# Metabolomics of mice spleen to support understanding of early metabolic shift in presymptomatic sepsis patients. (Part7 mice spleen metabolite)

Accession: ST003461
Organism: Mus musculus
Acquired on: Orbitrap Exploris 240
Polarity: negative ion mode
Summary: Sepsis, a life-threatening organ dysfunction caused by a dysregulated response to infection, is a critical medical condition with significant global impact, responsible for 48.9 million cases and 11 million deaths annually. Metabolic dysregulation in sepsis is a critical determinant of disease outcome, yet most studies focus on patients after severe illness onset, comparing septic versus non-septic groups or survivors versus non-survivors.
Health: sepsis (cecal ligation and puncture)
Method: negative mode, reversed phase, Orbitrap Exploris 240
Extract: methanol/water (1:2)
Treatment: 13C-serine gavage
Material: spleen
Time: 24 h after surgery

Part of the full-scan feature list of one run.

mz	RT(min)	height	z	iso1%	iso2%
121.029	6.35	1.7e5	-	-	-
380.183	6.35	1.1e5	-	-	-
476.217	6.35	1.0e5	1	41	-
383.230	6.35	7.1e4	-	-	-
328.188	6.35	6.8e4	-	-	-
165.019	6.37	3.5e5	-	-	-
505.192	6.37	2.9e5	-	-	-
625.819	6.37	2.7e5	2	66	-
493.304	6.37	2.6e5	-	-	-
427.176	6.37	2.0e5	-	-	-
454.195	6.37	1.5e5	-	-	-
239.903	6.37	1.3e5	-	-	-
437.204	6.37	7.1e4	-	-	-
408.063	6.38	4.6e5	1	19	-
527.287	6.38	2.7e5	-	-	-
260.104	6.38	2.6e5	1	12	-
398.034	6.38	2.3e5	-	-	-
402.178	6.38	2.0e5	-	-	-
691.392	6.38	1.6e5	1	36	-
762.429	6.38	1.6e5	-	-	-
259.130	6.38	1.3e5	-	-	-
363.065	6.38	9.7e4	-	-	-
701.421	6.38	9.3e4	-	-	-
772.459	6.38	9.1e4	-	-	-
485.223	6.38	8.6e4	-	-	-
388.005	6.38	8.1e4	-	-	-
718.411	6.38	7.5e4	-	-	-
407.207	6.38	7.4e4	-	-	-
430.178	6.38	6.4e4	-	-	-
364.188	6.39	4.2e5	1	16	74
595.271	6.39	3.3e5	1	27	-
755.367	6.39	3.2e5	2	96	-
517.255	6.39	3.0e5	1	25	42
331.141	6.39	2.9e5	-	-	-
648.301	6.39	2.6e5	2	59	-
346.181	6.39	2.1e5	-	-	-
481.278	6.39	2.0e5	-	-	-
544.275	6.39	1.6e5	1	36	-
528.268	6.39	1.4e5	-	-	-
833.467	6.39	1.1e5	-	-	-
803.366	6.39	6.8e4	-	-	-
478.181	6.39	6.4e4	-	-	-
293.115	6.40	5.3e5	1	16	-
261.088	6.40	4.0e5	-	-	-
444.197	6.40	3.8e5	1	19	-
376.209	6.40	1.4e5	-	-	-
401.204	6.40	1.1e5	-	-	-
473.208	6.40	1.1e5	-	-	-
393.199	6.40	1.0e5	-	-	-
368.177	6.40	8.5e4	-	-	-
458.212	6.40	8.1e4	-	-	-
336.157	6.40	7.6e4	-	-	-
344.219	6.41	4.4e5	1	15	-
709.859	6.41	4.3e5	2	70	-
419.042	6.41	2.6e5	-	-	-
409.013	6.41	1.3e5	-	-	-
772.845	6.41	1.2e5	2	111	-
374.045	6.41	1.2e5	-	-	-
342.106	6.41	1.0e5	-	-	-
456.295	6.41	8.8e4	-	-	-
437.252	6.41	8.6e4	-	-	-
438.037	6.41	8.0e4	-	-	-
304.130	6.42	4.9e5	-	-	-
340.118	6.42	4.8e5	-	-	-
539.258	6.42	4.8e5	1	24	-
690.348	6.42	3.6e5	1	38	-
406.050	6.42	3.4e5	-	-	-
375.121	6.42	2.3e5	-	-	-
396.022	6.42	1.9e5	-	-	-
336.106	6.42	1.7e5	-	-	-
376.040	6.42	8.3e4	-	-	-
824.501	6.42	7.2e4	-	-	-
507.286	6.42	6.5e4	-	-	-
483.208	6.43	7.6e4	-	-	-
778.459	6.44	2.7e5	1	39	-
555.286	6.44	2.3e5	-	-	-
651.302	6.44	1.4e5	2	75	-
571.281	6.44	1.1e5	-	-	-
418.016	6.44	7.9e4	-	-	-
430.041	6.44	7.1e4	-	-	-
788.935	6.45	5.3e5	2	86	-
438.073	6.45	4.2e5	1	22	-
393.076	6.45	2.8e5	-	-	-
761.385	6.45	2.6e5	-	-	-
715.824	6.45	2.4e5	2	90	-
383.047	6.45	2.3e5	-	-	-
361.138	6.45	2.0e5	-	-	-
428.045	6.45	2.0e5	-	-	-
300.136	6.45	1.8e5	-	-	-
232.119	6.45	1.4e5	-	-	-
334.177	6.45	1.1e5	-	-	-
315.133	6.45	9.3e4	-	-	-
461.063	6.45	8.2e4	-	-	-
360.178	6.45	7.5e4	-	-	-
146.082	6.45	7.5e4	-	-	-
590.290	6.45	6.5e4	-	-	-
330.204	6.46	4.8e5	-	-	-
584.255	6.46	2.8e5	-	-	-
428.202	6.46	2.4e5	-	-	-
588.289	6.46	1.5e5	-	-	-
419.241	6.46	1.3e5	-	-	-
506.239	6.46	1.3e5	-	-	-
598.321	6.46	1.1e5	-	-	-
666.308	6.46	8.3e4	-	-	-
392.183	6.46	8.0e4	-	-	-
570.187	6.46	6.8e4	-	-	-
322.141	6.48	1.9e5	-	-	-
213.964	6.48	1.7e5	-	-	-
436.134	6.48	1.6e5	-	-	-
848.417	6.48	1.3e5	2	88	-
358.118	6.48	1.3e5	-	-	-
357.214	6.48	1.1e5	-	-	-
427.220	6.48	1.0e5	-	-	-
550.252	6.48	9.0e4	1	29	-
734.838	6.48	7.5e4	-	-	-
388.094	6.49	5.7e5	-	-	-
576.344	6.49	3.4e5	-	-	-
378.065	6.49	2.9e5	-	-	-
368.142	6.49	2.0e5	-	-	-
890.978	6.49	1.9e5	2	69	-
395.161	6.49	1.8e5	-	-	-
348.158	6.49	1.3e5	-	-	-
400.151	6.49	9.2e4	-	-	-
311.159	6.49	7.9e4	-	-	-
780.365	6.49	7.3e4	-	-	-
370.138	6.49	7.1e4	-	-	-
594.301	6.50	4.6e5	-	-	-
396.022	6.50	4.1e5	-	-	-
456.295	6.50	3.7e5	-	-	-
505.307	6.50	3.7e5	-	-	-
398.018	6.50	1.2e5	-	-	-
329.115	6.50	9.8e4	-	-	-
686.830	6.50	9.5e4	-	-	-
523.264	6.51	4.5e5	-	-	-
375.121	6.51	4.4e5	-	-	-
419.197	6.51	3.5e5	1	23	-
371.266	6.51	2.6e5	-	-	-
427.256	6.51	1.4e5	-	-	-
507.320	6.51	1.3e5	1	25	-
271.166	6.51	1.1e5	-	-	-
647.381	6.51	1.1e5	-	-	-
790.886	6.51	1.0e5	2	87	-
649.394	6.52	5.5e5	-	-	-
499.239	6.52	4.5e5	1	23	-
318.110	6.52	3.9e5	1	18	-
307.130	6.52	3.8e5	-	-	-
596.313	6.52	3.3e5	1	34	-
421.223	6.52	3.2e5	1	22	31
399.273	6.52	2.8e5	-	-	-
388.005	6.52	2.4e5	-	-	-
571.278	6.52	2.2e5	-	-	-
404.068	6.52	2.1e5	-	-	-
392.068	6.52	1.7e5	-	-	-
390.002	6.52	1.5e5	-	-	-
300.099	6.52	1.3e5	-	-	-
448.242	6.52	1.3e5	-	-	-
362.057	6.52	1.1e5	-	-	-
379.109	6.52	9.4e4	-	-	-
722.832	6.52	9.2e4	-	-	-
431.251	6.52	8.8e4	-	-	-
421.040	6.52	6.9e4	-	-	-
628.335	6.52	6.7e4	-	-	-
626.205	6.53	5.6e5	1	36	-
300.193	6.53	5.4e5	-	-	-
385.246	6.53	5.1e5	1	19	-
363.065	6.53	5.1e5	1	19	28
616.177	6.53	4.4e5	1	51	45
564.341	6.53	3.8e5	-	-	-
608.368	6.53	3.2e5	-	-	-
331.128	6.53	3.2e5	-	-	-
102.949	6.53	3.1e5	-	-	-
443.251	6.53	3.1e5	-	-	-
230.997	6.53	2.6e5	-	-	-
580.200	6.53	2.5e5	1	52	-
353.036	6.53	2.4e5	-	-	-
878.118	6.53	2.2e5	3	103	-
389.013	6.53	1.9e5	-	-	-
508.996	6.53	1.6e5	-	-	-
550.325	6.53	1.5e5	-	-	-
399.115	6.53	1.4e5	-	-	-
431.053	6.53	1.3e5	-	-	-
406.067	6.53	1.2e5	-	-	-
358.198	6.53	1.1e5	-	-	-
513.305	6.53	1.1e5	-	-	-
348.118	6.53	1.1e5	-	-	-
414.236	6.53	1.0e5	-	-	-
651.805	6.53	9.1e4	-	-	-
391.010	6.53	9.1e4	-	-	-
355.034	6.53	7.3e4	-	-	-
916.460	6.54	4.0e5	3	142	-
362.172	6.54	3.5e5	-	-	-
760.426	6.54	2.2e5	1	36	-
440.034	6.54	1.8e5	-	-	-
695.302	6.54	1.5e5	-	-	-
378.203	6.54	1.1e5	-	-	-
409.105	6.54	1.1e5	-	-	-
430.006	6.54	9.9e4	-	-	-
528.230	6.54	9.6e4	-	-	-
406.198	6.54	8.0e4	-	-	-
343.199	6.55	4.4e5	1	16	-
